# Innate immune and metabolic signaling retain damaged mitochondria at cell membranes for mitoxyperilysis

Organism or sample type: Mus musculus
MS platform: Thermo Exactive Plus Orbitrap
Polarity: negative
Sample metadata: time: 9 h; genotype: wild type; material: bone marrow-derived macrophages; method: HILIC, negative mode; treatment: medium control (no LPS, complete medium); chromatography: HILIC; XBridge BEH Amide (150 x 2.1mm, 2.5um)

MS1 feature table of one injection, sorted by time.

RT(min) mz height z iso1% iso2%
7.68 60.017 4.4e4 - - -
7.68 227.201 3.9e4 - - -
7.68 214.033 2.9e4 - - -
7.68 341.197 2.7e4 - - -
7.72 125.900 3.4e5 - - -
7.72 101.061 2.2e5 - - -
7.72 293.176 2.1e5 - - -
7.72 178.018 5.3e4 - - -
7.72 157.087 5.3e4 - - -
7.72 110.958 3.7e4 - - -
7.72 213.997 3.0e4 - - -
7.72 61.983 2.7e4 - - -
7.76 114.936 4.9e5 - - -
7.76 151.017 1.7e5 - - -
7.76 124.980 6.4e4 - - -
7.76 153.014 5.0e4 - - -
7.76 187.014 4.5e4 - - -
7.76 61.993 3.7e4 - - -
7.76 313.238 3.7e4 - - -
7.76 61.982 2.8e4 - - -
7.76 116.972 2.8e4 - - -
7.76 155.002 2.8e4 - - -
7.76 98.025 2.7e4 - - -
7.80 99.926 3.5e4 - - -
7.80 118.991 2.9e4 - - -
7.84 241.996 8.5e5 2 15 -
7.84 242.994 2.8e5 2 15 -
7.84 87.045 7.7e4 - - -
7.84 155.021 3.0e4 - - -
7.88 60.017 4.9e4 - - -
7.88 172.999 4.8e4 - - -
7.88 278.116 4.2e4 - - -
7.88 160.869 3.9e4 - - -
7.92 146.966 2.0e5 - - -
7.92 174.020 7.6e4 - - -
7.92 138.020 7.3e4 - - -
7.92 183.103 5.8e4 - - -
7.92 161.914 5.7e4 - - -
7.92 78.986 4.4e4 - - -
7.92 207.953 3.8e4 - - -
